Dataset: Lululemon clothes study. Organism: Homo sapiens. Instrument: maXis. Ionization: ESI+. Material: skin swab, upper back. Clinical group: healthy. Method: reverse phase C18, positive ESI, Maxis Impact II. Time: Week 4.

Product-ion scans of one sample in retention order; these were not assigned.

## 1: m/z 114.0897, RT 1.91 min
```text
84.962;165
97.067;139
114.089;1000
```

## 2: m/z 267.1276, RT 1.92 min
```text
97.104;99
157.080;183
178.093;120
207.100;47
227.080;115
246.030;73
249.144;157
251.072;120
265.119;99
267.131;1000
```

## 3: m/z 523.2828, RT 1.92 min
```text
84.083;265
129.098;283
130.049;265
181.096;248
191.081;327
197.095;478
224.098;239
226.125;274
226.154;1000
227.161;230
244.125;195
245.171;257
249.943;257
252.130;283
256.170;363
265.135;212
267.110;230
275.065;239
280.127;230
281.089;195
286.955;248
290.047;274
297.127;221
305.061;257
325.188;230
337.107;203
347.062;301
362.156;257
377.106;221
384.170;239
390.220;274
405.128;265
413.196;248
426.133;221
521.132;203
523.289;1000
```

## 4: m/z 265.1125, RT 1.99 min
```text
86.094;185
99.082;191
113.031;231
120.067;202
135.044;92
137.151;58
161.096;116
168.065;121
183.114;58
185.105;173
187.097;173
205.156;98
207.086;98
207.109;116
214.056;127
219.100;139
228.107;168
229.074;145
236.059;139
247.111;98
247.133;116
249.144;139
255.130;185
265.116;1000
```

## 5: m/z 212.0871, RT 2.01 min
```text
105.033;248
110.032;161
113.012;148
149.061;342
151.102;128
153.136;282
163.033;148
170.067;121
194.938;134
195.102;181
199.800;40
212.087;1000
```

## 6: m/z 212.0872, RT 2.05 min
```text
95.047;105
99.043;92
105.033;117
109.069;100
113.024;113
113.095;117
136.083;151
139.038;163
149.059;222
149.078;125
151.042;67
153.095;88
154.119;109
164.987;100
171.128;105
193.066;75
193.980;100
196.097;117
212.088;1000
```

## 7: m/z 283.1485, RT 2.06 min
```text
95.051;196
115.090;209
130.051;203
139.040;137
161.096;157
190.103;118
243.158;320
247.109;163
249.151;131
257.104;118
264.079;124
265.141;301
265.249;177
283.150;1000
```

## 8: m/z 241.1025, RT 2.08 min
```text
104.941;868
109.100;658
135.116;395
143.106;895
153.053;526
154.050;421
158.975;605
160.990;500
161.134;658
165.089;684
177.007;816
181.048;1000
182.057;658
187.045;789
188.071;421
196.016;474
196.161;684
207.083;737
217.030;579
222.090;553
223.094;737
223.145;895
225.173;737
227.122;632
```

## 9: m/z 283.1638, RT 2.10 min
```text
87.043;667
114.066;629
115.087;667
120.084;389
125.096;426
129.092;629
133.082;463
134.083;611
139.075;370
143.068;482
143.115;555
151.095;537
159.020;667
162.088;370
177.087;482
177.113;629
188.158;704
189.126;518
195.124;704
199.058;407
201.114;482
203.116;555
205.093;370
207.106;370
219.064;482
221.082;1000
223.092;426
224.128;444
225.083;741
225.109;704
240.112;611
245.892;426
247.024;629
265.140;611
269.926;611
270.994;611
```

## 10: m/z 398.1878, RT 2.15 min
```text
103.038;214
115.085;241
123.053;186
156.078;331
165.127;200
189.124;228
197.172;166
210.008;166
211.048;228
215.132;172
227.140;172
236.056;166
246.083;207
248.093;255
258.136;179
261.139;166
266.060;228
272.153;172
284.112;193
289.139;166
299.153;269
308.197;234
309.067;186
327.159;200
337.125;172
340.200;221
351.174;179
355.216;179
356.185;221
357.683;255
359.146;179
376.206;283
382.186;186
392.876;359
396.177;400
398.191;1000
```

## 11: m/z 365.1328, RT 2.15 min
```text
169.076;500
181.050;476
185.075;738
196.080;714
197.049;643
223.145;452
224.026;405
227.128;714
233.070;333
250.060;762
256.095;738
259.151;405
264.057;857
264.118;476
264.163;476
272.087;643
273.070;500
274.039;428
277.100;476
290.196;905
298.919;452
303.120;595
305.155;524
307.127;405
307.154;595
311.091;476
314.119;810
321.207;476
322.028;833
322.118;762
337.191;619
345.062;405
345.995;310
347.018;714
363.176;524
365.134;1000
```

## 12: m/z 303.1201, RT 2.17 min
```text
86.096;115
113.059;342
115.038;108
129.103;100
134.037;123
137.060;1000
138.065;277
139.040;81
141.178;81
150.091;92
153.099;104
157.140;92
163.053;85
171.079;88
179.073;73
183.114;88
185.079;85
185.140;96
190.037;161
196.130;69
205.088;115
205.133;69
211.141;73
213.058;77
213.086;92
215.066;108
241.082;73
243.255;96
267.020;100
273.121;150
275.098;115
284.186;85
284.801;146
285.187;92
287.092;108
293.196;81
```

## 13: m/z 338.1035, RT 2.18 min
```text
84.956;435
86.100;468
88.042;468
105.035;597
129.065;484
138.063;709
140.071;500
147.086;355
169.126;355
170.114;306
175.050;451
181.032;403
181.949;323
195.943;387
206.053;355
217.041;403
223.106;468
223.133;339
227.089;484
235.069;355
236.969;516
239.083;306
250.133;387
254.136;419
264.980;629
266.070;484
271.090;339
277.110;387
279.186;371
303.148;306
313.051;500
325.831;581
329.071;403
330.203;532
336.194;451
338.105;1000
```

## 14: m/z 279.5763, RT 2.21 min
```text
86.096;244
101.094;269
124.991;277
125.100;227
130.053;353
139.066;244
139.106;202
153.020;202
153.050;227
164.085;269
165.009;277
165.980;202
166.088;235
169.050;252
185.081;344
188.131;244
194.907;244
196.054;538
202.061;260
203.087;185
208.973;227
219.079;185
221.077;311
239.985;185
241.973;260
253.032;210
253.067;319
259.106;302
262.063;219
263.823;353
268.068;1000
269.070;302
270.012;227
270.067;193
277.074;420
```

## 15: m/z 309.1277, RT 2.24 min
```text
121.108;68
127.073;53
127.113;44
133.050;40
139.047;40
151.076;51
154.059;49
155.012;46
161.134;51
162.022;59
170.072;57
173.124;65
181.053;51
185.084;59
197.132;63
204.148;53
205.082;46
207.066;63
217.076;40
230.076;49
234.985;65
240.983;66
249.107;49
254.959;63
267.022;57
267.057;74
267.101;42
269.047;61
274.098;65
275.124;44
283.944;57
293.015;44
293.138;55
294.158;59
307.162;51
309.130;1000
```

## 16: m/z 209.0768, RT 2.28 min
```text
99.042;224
99.082;198
121.103;224
133.064;354
135.109;233
137.098;190
148.094;164
149.060;224
153.089;164
189.000;198
193.063;216
194.049;250
199.024;267
209.079;1000
```

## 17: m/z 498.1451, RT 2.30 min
```text
117.051;218
120.078;192
168.101;186
183.138;165
185.081;1000
186.059;239
186.085;165
194.062;192
215.144;186
227.090;383
236.046;181
251.126;825
253.000;213
268.068;255
274.058;197
274.081;170
277.050;192
283.113;287
295.074;197
299.115;170
306.147;181
313.120;176
317.126;292
325.116;176
327.660;170
340.093;176
347.137;186
348.154;239
387.052;181
403.098;186
407.134;197
407.979;181
450.098;192
459.185;186
491.183;197
495.097;186
```

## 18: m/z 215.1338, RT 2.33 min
```text
93.073;769
108.081;692
133.102;333
155.069;538
155.106;795
170.077;564
171.102;821
172.119;1000
179.072;641
180.089;769
187.075;744
188.973;795
199.094;513
211.045;923
```

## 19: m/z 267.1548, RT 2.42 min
```text
89.063;150
99.045;224
109.063;238
123.075;224
146.092;211
160.097;109
174.061;190
175.971;211
178.950;224
181.085;156
183.105;415
207.078;129
209.106;122
210.118;224
230.938;109
237.079;211
249.148;150
251.170;170
265.110;136
267.159;1000
```

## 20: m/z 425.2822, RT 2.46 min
```text
86.094;107
113.062;119
121.086;95
129.099;123
133.089;115
150.115;140
164.917;156
175.089;95
177.101;99
183.111;95
187.142;99
195.121;123
199.001;99
223.094;95
232.161;115
239.116;115
251.090;95
263.118;103
267.120;95
268.179;95
269.158;115
276.122;111
281.168;144
291.040;107
308.860;95
317.189;95
318.230;132
321.042;99
335.157;128
354.994;111
399.463;148
406.162;111
409.174;99
423.198;115
423.234;107
425.285;1000
```

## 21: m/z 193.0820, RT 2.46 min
```text
95.048;169
129.078;254
129.101;192
153.047;215
154.079;146
158.967;69
161.063;169
174.989;169
176.981;215
193.084;1000
```

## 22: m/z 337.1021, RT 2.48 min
```text
85.042;176
85.064;232
86.096;162
114.062;162
120.082;190
121.029;148
121.066;176
156.070;162
157.134;253
172.075;162
176.068;211
177.098;120
182.040;268
192.057;211
201.131;155
205.139;183
223.091;176
225.040;211
229.061;204
237.029;141
241.057;169
242.943;204
287.083;148
298.103;303
298.171;162
299.217;134
311.009;148
313.159;190
317.065;169
317.140;148
322.260;232
328.092;162
332.101;155
335.040;162
335.150;183
337.104;1000
```

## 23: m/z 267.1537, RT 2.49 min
```text
95.089;99
101.062;204
123.068;136
145.090;136
147.080;130
161.093;93
163.903;37
170.072;123
175.076;154
177.950;37
178.088;93
184.050;105
188.048;228
189.055;161
191.128;117
195.038;154
203.022;198
207.071;173
209.117;204
220.132;123
227.044;173
233.094;161
248.230;154
249.062;123
249.114;241
249.182;142
250.085;99
251.021;80
253.859;93
267.157;1000
```

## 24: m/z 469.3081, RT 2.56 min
```text
133.142;256
143.111;240
144.123;240
169.129;217
171.123;302
176.064;217
187.145;1000
194.025;349
212.114;287
213.044;217
213.160;233
226.115;248
241.107;233
250.152;240
251.125;302
253.074;217
267.111;225
267.157;217
274.049;349
275.194;279
287.064;318
297.165;225
316.988;256
320.134;264
352.123;233
356.829;295
387.135;240
388.959;372
389.721;233
430.060;233
436.456;295
446.923;287
447.867;240
464.733;295
467.192;667
467.259;411
```

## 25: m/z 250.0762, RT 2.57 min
```text
87.041;196
97.067;209
107.049;426
108.042;196
115.044;182
128.022;223
133.052;162
144.812;189
145.045;155
154.099;250
158.999;230
167.075;216
168.148;169
172.049;149
172.091;169
173.122;162
183.101;358
184.051;304
184.145;230
185.068;196
192.096;203
193.063;662
195.105;176
201.003;196
201.092;209
210.167;176
211.089;250
217.141;182
219.009;176
220.100;230
222.054;169
226.930;176
229.092;155
237.034;182
241.082;169
250.078;1000
```

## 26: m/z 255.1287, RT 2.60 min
```text
99.082;140
107.085;106
115.034;102
117.055;80
120.081;129
130.060;102
139.075;83
145.020;68
163.111;106
195.098;1000
196.099;197
197.098;121
203.070;102
209.053;68
209.171;102
210.819;68
211.244;30
216.085;91
227.062;83
229.086;125
234.998;76
237.112;129
238.147;102
239.085;53
239.113;80
242.100;49
255.131;269
```

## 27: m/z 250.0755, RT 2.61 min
```text
99.042;145
115.083;140
122.105;149
171.133;102
175.145;192
181.050;132
184.063;162
188.078;119
189.074;72
189.093;64
190.124;136
191.077;115
191.104;1000
192.073;68
192.121;115
195.082;81
202.072;119
203.104;123
209.007;115
221.067;77
227.092;119
232.079;64
233.082;140
234.156;68
238.088;81
245.945;77
246.285;60
247.092;81
250.073;157
```

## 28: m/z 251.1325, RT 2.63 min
```text
86.096;76
109.062;84
130.123;65
137.100;84
139.073;113
175.100;87
186.093;116
191.048;55
191.104;1000
191.139;80
192.112;55
211.091;51
213.101;44
214.091;124
214.114;62
216.068;127
216.938;113
232.126;138
233.112;69
234.787;80
234.958;102
236.744;69
240.093;142
249.062;76
```

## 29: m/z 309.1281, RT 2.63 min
```text
150.056;84
152.058;43
161.068;62
170.059;48
173.142;43
189.126;67
193.065;50
193.137;65
195.027;98
196.110;72
207.091;69
214.044;45
219.046;45
220.138;86
231.140;53
247.077;50
254.119;43
255.178;55
257.138;45
267.058;53
276.122;53
278.058;67
289.070;81
289.146;48
291.123;33
292.058;48
293.083;38
293.206;60
299.052;84
307.154;77
309.131;1000
```

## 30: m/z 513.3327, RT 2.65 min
```text
87.047;78
102.054;86
116.068;78
120.069;100
133.095;89
136.039;89
155.104;102
169.133;86
177.111;78
181.053;78
187.147;152
207.137;100
253.139;91
263.076;78
265.140;91
266.099;83
266.147;86
267.156;105
267.221;91
281.192;78
285.099;83
288.069;97
291.153;83
330.090;91
338.107;86
348.105;78
380.233;80
389.245;108
398.171;86
468.767;116
502.663;127
505.722;111
508.610;108
511.232;116
511.277;80
513.338;1000
```

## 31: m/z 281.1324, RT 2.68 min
```text
101.058;841
110.027;614
114.968;727
123.090;545
131.045;795
137.086;523
146.068;454
153.092;432
158.062;568
159.080;659
161.131;614
162.106;409
171.078;500
177.159;477
180.018;1000
185.029;682
192.073;409
193.071;614
197.009;614
201.015;523
205.121;568
207.083;591
211.007;409
219.117;568
222.020;886
223.130;682
224.017;409
231.070;682
234.123;591
235.102;705
257.032;568
263.126;727
263.157;477
265.102;523
265.145;568
279.075;568
```

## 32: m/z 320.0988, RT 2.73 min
```text
98.052;268
130.064;285
143.134;219
158.069;285
161.119;358
167.067;252
181.050;260
181.088;301
187.072;423
190.072;219
196.004;268
199.007;236
205.094;268
206.055;252
221.079;366
230.060;219
231.098;260
238.036;219
247.171;374
250.108;366
252.994;260
253.048;219
258.084;252
261.020;236
261.116;219
266.151;236
272.064;228
276.093;252
279.105;219
279.159;236
301.064;228
303.158;228
305.089;309
308.101;252
316.715;228
320.100;1000
```

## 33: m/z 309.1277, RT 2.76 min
```text
93.034;64
98.105;57
98.973;53
109.100;57
130.974;57
166.057;62
167.070;79
174.989;68
179.115;57
181.051;259
182.077;64
183.097;64
192.101;51
196.132;53
197.025;55
204.853;53
215.062;62
225.106;55
225.151;59
226.111;51
233.169;57
241.025;64
245.052;55
251.128;55
253.060;57
255.219;68
256.072;77
264.140;66
271.110;86
275.213;66
287.059;66
290.039;62
291.104;66
291.211;62
293.267;62
309.129;1000
```

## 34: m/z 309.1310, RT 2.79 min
```text
103.096;393
112.076;639
121.042;393
139.051;426
147.080;426
152.139;393
155.042;426
155.067;475
182.976;360
185.092;442
191.106;541
193.134;557
202.098;442
207.134;442
207.154;508
210.149;475
245.074;492
248.145;1000
250.135;393
258.859;459
261.148;377
266.076;410
266.915;426
275.130;508
278.101;442
286.132;377
286.196;459
289.050;623
290.684;574
291.129;754
292.160;426
293.139;393
293.213;393
303.206;377
305.130;557
307.155;410
```

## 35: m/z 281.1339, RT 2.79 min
```text
85.066;89
100.050;122
113.050;70
113.064;67
120.051;122
123.038;119
125.096;93
139.075;133
147.095;96
154.905;81
165.089;56
166.093;100
170.987;100
196.989;67
199.108;130
220.112;89
229.064;70
238.101;63
239.091;107
245.137;115
262.147;81
263.121;78
263.159;115
265.137;74
275.087;111
281.136;1000
```

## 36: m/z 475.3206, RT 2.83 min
```text
100.090;143
113.096;175
134.042;143
136.074;196
161.055;138
163.068;116
166.088;111
171.076;122
183.119;185
195.099;153
197.062;175
198.898;116
229.158;153
231.016;116
231.173;122
238.113;148
241.100;111
250.107;138
255.105;127
260.132;148
267.159;116
273.037;132
275.081;159
297.137;132
325.134;153
328.034;116
331.713;116
345.158;116
358.176;153
368.245;148
373.099;111
381.127;122
395.184;169
448.148;138
473.228;122
475.325;1000
```

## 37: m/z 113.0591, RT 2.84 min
```text
112.925;56
113.024;54
113.060;1000
113.100;33
```

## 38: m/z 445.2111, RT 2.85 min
```text
84.046;207
110.067;134
123.041;168
149.058;156
168.065;257
173.100;196
176.100;179
177.098;196
185.113;156
216.012;129
241.094;145
242.072;134
242.109;168
243.092;162
257.064;145
259.124;134
263.021;145
265.073;179
274.031;145
291.129;156
301.053;151
305.088;140
307.064;156
314.139;145
328.185;140
332.057;190
383.162;168
388.223;162
392.216;173
395.908;235
399.113;140
399.187;145
399.257;140
409.359;134
427.213;156
445.212;1000
```

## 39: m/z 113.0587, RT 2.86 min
```text
112.815;214
113.024;564
113.060;1000
```

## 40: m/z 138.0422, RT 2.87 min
```text
84.961;884
97.057;319
107.100;304
120.980;1000
```
